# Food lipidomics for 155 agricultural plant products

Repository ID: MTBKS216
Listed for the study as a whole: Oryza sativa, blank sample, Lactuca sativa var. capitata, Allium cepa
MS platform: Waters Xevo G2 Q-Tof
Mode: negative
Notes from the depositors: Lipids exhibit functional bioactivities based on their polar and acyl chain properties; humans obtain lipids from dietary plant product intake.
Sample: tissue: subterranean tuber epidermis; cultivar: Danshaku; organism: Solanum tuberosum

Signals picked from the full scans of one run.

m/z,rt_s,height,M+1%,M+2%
257.828,94,2.0e2,-,-
187.861,95,2.8e2,-,-
121.041,95,1.7e2,-,-
107.029,95,1.4e2,-,-
295.224,95,3.1e2,-,-
142.040,95,1.5e2,-,-
723.393,95,2.3e2,-,-
324.717,96,4.1e2,-,-
100.935,96,3.3e2,-,-
220.849,96,1.7e2,-,-
162.835,96,1.5e2,-,-
179.842,97,1.2e2,-,-
132.869,97,1.1e2,-,-
504.319,97,1.6e2,-,-
106.042,98,2.5e2,-,-
197.812,98,4.9e2,-,-
299.205,98,1.2e2,-,-
195.816,98,4.8e2,-,-
255.827,99,2.7e2,-,-
141.869,99,2.4e2,-,-
109.041,99,4.7e2,-,-
100.932,99,3.3e2,-,-
199.805,99,3.3e2,-,-
185.043,99,1.6e2,-,-
144.879,99,3.8e2,-,-
261.895,99,2.6e2,-,-
322.720,100,4.5e2,-,-
123.056,100,1.6e2,-,-
187.861,100,3.0e2,-,-
137.006,100,2.5e2,-,-
199.807,100,2.5e2,-,-
109.047,100,1.5e2,-,-
109.037,101,3.7e2,-,-
162.837,101,3.5e2,-,-
318.718,101,2.3e2,-,-
191.021,101,1.7e2,-,-
322.714,101,4.2e2,-,-
160.841,101,3.3e2,-,-
120.056,101,1.7e2,-,-
130.041,101,1.2e2,-,-
195.811,101,3.6e2,-,-
257.820,102,4.3e2,-,-
295.218,102,3.7e2,-,-
144.879,102,3.9e2,-,-
158.977,102,2.2e2,-,-
146.965,102,1.7e2,-,-
195.808,102,3.6e2,-,-
303.933,102,3.1e2,-,-
564.327,103,5.6e2,-,-
116.927,103,2.2e2,-,-
324.716,103,1.7e2,-,-
184.950,103,1.2e2,-,-
263.886,103,3.7e2,-,-
303.941,103,2.4e2,-,-
305.937,103,2.1e2,-,-
295.225,103,2.5e2,-,-
199.803,103,2.3e2,-,-
299.200,104,1.9e2,-,-
255.819,104,3.6e2,-,-
121.039,104,2.3e2,-,-
299.869,104,2.0e2,-,-
100.931,104,4.1e2,-,-
144.885,104,3.2e2,-,-
220.846,104,1.5e2,-,-
320.715,104,4.2e2,-,-
134.033,105,2.8e2,-,-
189.860,105,1.8e2,-,-
109.041,105,5.6e2,-,-
261.896,105,3.7e2,-,-
187.858,105,3.4e2,-,-
297.874,105,1.2e2,-,-
170.882,105,1.8e2,-,-
182.839,105,1.3e2,-,-
125.872,106,2.0e2,-,-
210.953,106,3.1e2,-,-
168.885,106,2.5e2,-,-
214.876,106,1.4e2,-,-
263.889,106,3.2e2,-,-
146.963,106,2.2e2,-,-
199.805,107,3.6e2,-,-
144.920,107,1.4e2,-,-
109.043,107,4.8e2,-,-
243.895,107,2.6e2,-,-
295.224,107,2.4e2,-,-
299.867,107,2.2e2,-,-
340.202,107,1.5e2,-,-
257.818,107,4.6e2,-,-
144.881,107,3.0e2,-,-
305.932,107,1.6e2,-,-
611.323,109,1.6e2,-,-
324.710,109,1.6e2,-,-
551.303,109,1.6e2,-,-
134.863,109,2.5e2,-,-
178.978,109,1.6e2,-,-
648.129,110,2.3e2,-,-
257.823,111,2.8e2,-,-
210.950,111,2.4e2,-,-
399.937,111,1.9e2,-,-
158.974,111,1.8e2,-,-
160.838,111,1.7e2,-,-
162.839,111,2.1e2,-,-
144.885,112,2.9e2,-,-
123.057,112,2.0e2,-,-
134.036,113,2.6e2,-,-
182.835,113,1.6e2,-,-
299.864,113,2.0e2,-,-
100.934,113,5.1e2,-,-
177.901,113,3.2e2,-,-
107.027,113,2.6e2,-,-
144.875,113,1.1e2,-,-
121.041,114,3.6e2,-,-
303.940,114,3.5e2,-,-
257.824,114,4.2e2,-,-
263.890,114,3.5e2,-,-
134.036,115,1.9e2,-,-
109.042,115,5.6e2,-,-
199.804,115,2.1e2,-,-
189.859,115,3.0e2,-,-
158.974,115,1.9e2,-,-
299.203,116,2.8e2,-,-
299.262,116,1.9e2,-,-
143.868,116,1.6e2,-,-
540.331,116,5.1e2,-,-
199.807,116,3.3e2,-,-
541.345,117,1.5e2,-,-
485.282,117,1.3e2,-,-
324.709,117,1.1e2,-,-
243.897,118,3.2e2,-,-
158.973,118,3.2e2,-,-
199.801,118,2.8e2,-,-
453.288,118,1.5e2,-,-
168.887,118,1.5e2,-,-
321.211,118,2.6e2,-,-
142.885,118,1.9e2,-,-
297.868,118,1.9e2,-,-
179.038,118,1.3e2,-,-
144.880,119,2.4e2,-,-
297.864,119,2.2e2,-,-
123.054,119,1.3e2,-,-
164.827,119,2.9e2,-,-
476.114,120,2.5e2,-,-
121.038,120,1.8e2,-,-
191.019,120,1.5e2,-,-
158.980,120,5.2e2,-,-
476.124,120,3.6e2,-,-
160.843,121,3.4e2,-,-
261.892,121,4.4e2,-,-
478.123,121,3.4e2,-,-
187.860,121,3.2e2,-,-
324.711,121,2.4e2,-,-
141.868,121,2.1e2,-,-
189.859,121,1.8e2,-,-
512.094,121,1.8e2,-,-
257.821,121,4.4e2,-,-
320.713,122,4.4e2,-,-
303.940,122,2.1e2,-,-
130.036,122,3.0e2,-,-
223.834,123,2.8e2,-,-
189.851,123,1.3e2,-,-
322.712,123,5.2e2,-,-
199.804,123,3.8e2,-,-
182.838,123,1.5e2,-,-
320.718,123,5.3e2,-,-
144.883,123,3.4e2,-,-
136.053,123,2.4e2,-,-
107.025,123,3.1e2,-,-
341.913,123,1.8e2,-,-
255.825,124,4.6e2,-,-
158.976,124,3.5e2,-,-
109.040,124,5.4e2,-,-
137.011,124,1.1e2,-,-
322.718,124,3.9e2,-,-
257.823,124,4.6e2,-,-
199.809,124,3.9e2,-,-
318.720,125,2.2e2,-,-
220.847,125,1.3e2,-,-
297.871,126,2.4e2,-,-
118.925,126,2.1e2,-,-
252.995,126,4.6e2,-,-
199.800,126,3.0e2,-,-
153.869,126,2.4e2,-,-
100.935,126,5.0e2,-,-
162.840,127,2.4e2,-,-
144.879,127,1.2e2,-,-
255.823,127,4.4e2,-,-
160.843,127,3.2e2,-,-
195.811,128,4.7e2,-,-
210.950,128,1.2e2,-,-
257.823,129,3.7e2,-,-
299.206,129,3.5e2,-,-
158.975,129,2.9e2,-,-
121.039,129,1.2e2,-,-
324.714,129,1.2e2,-,-
602.343,129,3.8e2,-,-
628.368,129,3.2e2,-,-
624.400,129,1.5e2,-,-
600.339,130,5.5e2,-,-
197.810,130,5.0e2,-,-
100.931,130,3.1e2,-,-
756.303,130,1.4e2,-,-
